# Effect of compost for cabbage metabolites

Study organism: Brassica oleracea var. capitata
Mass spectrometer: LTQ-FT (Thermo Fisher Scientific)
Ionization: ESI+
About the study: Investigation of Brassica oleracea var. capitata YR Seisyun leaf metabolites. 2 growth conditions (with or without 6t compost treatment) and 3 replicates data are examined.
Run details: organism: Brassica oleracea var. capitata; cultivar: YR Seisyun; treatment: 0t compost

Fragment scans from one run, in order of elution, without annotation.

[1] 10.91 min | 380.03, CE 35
(311.98,999)

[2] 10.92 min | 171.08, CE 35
(72.25,122)|(89.14,999)|(111.24,28)|(125.12,46)|(129.43,24)|(130.11,31)|(135.16,40)|(139.02,103)|(143.24,34)|(153.07,397)|(154.11,47)

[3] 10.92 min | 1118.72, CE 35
(890.39,999)

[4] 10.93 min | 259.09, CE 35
(130.08,999)

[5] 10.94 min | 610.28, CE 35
(195.12,149)|(236.27,88)|(365.23,124)|(366.22,40)|(368.14,112)|(397.23,973)|(398.25,315)|(436.15,125)|(437.22,49)|(448.18,999)|(449.22,284)|(577.29,222)|(578.42,95)|(592.25,39)

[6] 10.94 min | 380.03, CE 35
(312.00,999)

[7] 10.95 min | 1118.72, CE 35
(614.24,999)|(667.51,454)

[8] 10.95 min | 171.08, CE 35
(72.21,128)|(89.13,999)|(109.14,23)|(111.17,29)|(125.03,29)|(130.10,57)|(135.17,61)|(139.18,94)|(143.18,50)|(153.10,287)|(154.15,54)

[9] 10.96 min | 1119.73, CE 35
(1050.84,999)

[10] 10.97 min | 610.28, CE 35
(195.13,141)|(236.18,74)|(365.24,111)|(366.18,47)|(368.16,124)|(397.27,999)|(398.28,216)|(436.17,145)|(437.27,28)|(448.21,920)|(449.23,227)|(577.30,195)|(578.24,79)|(592.33,32)

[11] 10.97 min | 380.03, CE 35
(311.94,999)

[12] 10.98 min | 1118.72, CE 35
(668.14,999)

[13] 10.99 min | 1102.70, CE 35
(339.31,75)|(485.24,209)|(486.18,177)|(607.26,95)|(647.28,328)|(648.28,198)|(665.32,999)|(666.34,723)|(892.38,116)|(1043.42,98)|(1044.49,174)|(1083.46,87)|(1084.07,97)|(1084.74,378)

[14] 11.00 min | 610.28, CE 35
(195.08,148)|(236.20,76)|(365.25,102)|(366.21,63)|(368.17,129)|(369.19,39)|(397.25,999)|(398.20,350)|(436.19,163)|(437.33,42)|(448.22,981)|(449.21,304)|(577.26,213)|(578.26,108)

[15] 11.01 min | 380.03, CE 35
(311.96,999)

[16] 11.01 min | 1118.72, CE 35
(1100.78,999)

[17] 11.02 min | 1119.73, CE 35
(1084.60,999)

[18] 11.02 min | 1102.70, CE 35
(485.33,248)|(486.28,164)|(607.31,89)|(608.36,71)|(647.18,235)|(648.15,169)|(665.27,999)|(666.28,732)|(892.45,110)|(893.41,73)|(1043.33,81)|(1044.40,208)|(1083.52,100)|(1084.54,365)

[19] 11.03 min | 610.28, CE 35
(195.13,141)|(236.15,70)|(365.29,120)|(366.32,44)|(368.20,111)|(397.26,981)|(398.28,233)|(436.24,134)|(437.27,30)|(448.24,999)|(449.22,231)|(577.29,219)|(578.34,83)|(592.28,32)

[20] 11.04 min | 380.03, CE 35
(311.93,999)

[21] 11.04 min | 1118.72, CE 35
(372.34,999)

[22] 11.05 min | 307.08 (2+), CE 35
(130.07,975)|(242.75,342)|(269.57,374)|(270.23,62)|(275.63,433)|(276.25,71)|(298.51,945)|(299.19,149)|(355.07,999)|(356.09,70)|(409.13,134)|(484.13,618)|(485.20,94)|(538.22,156)

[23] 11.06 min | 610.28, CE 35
(195.11,142)|(236.19,75)|(365.29,120)|(366.24,48)|(368.17,113)|(397.26,999)|(398.24,219)|(434.26,31)|(436.12,142)|(437.20,32)|(448.23,986)|(449.20,240)|(577.32,223)|(578.36,81)

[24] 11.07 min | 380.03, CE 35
(311.90,999)

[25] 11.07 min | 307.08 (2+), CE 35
(130.07,908)|(242.60,198)|(243.21,74)|(269.67,373)|(275.63,506)|(298.55,737)|(299.23,98)|(355.08,999)|(356.10,86)|(381.13,63)|(409.11,142)|(484.13,569)|(485.19,71)|(538.20,187)

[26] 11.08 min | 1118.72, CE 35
(662.19,740)|(767.70,634)|(987.69,999)|(1006.66,487)

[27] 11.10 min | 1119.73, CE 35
(828.65,572)|(963.10,999)

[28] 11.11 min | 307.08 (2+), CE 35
(130.11,892)|(242.67,372)|(269.62,290)|(270.27,47)|(275.53,452)|(276.18,60)|(298.64,797)|(355.10,999)|(356.23,67)|(381.02,55)|(409.16,141)|(484.10,526)|(485.19,61)|(538.25,150)

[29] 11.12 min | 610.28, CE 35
(195.08,138)|(236.15,78)|(365.19,118)|(366.18,46)|(368.18,107)|(397.23,999)|(398.26,279)|(436.23,122)|(437.24,31)|(448.23,960)|(449.26,251)|(577.30,222)|(578.42,91)|(592.24,42)

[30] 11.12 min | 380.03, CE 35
(311.93,999)
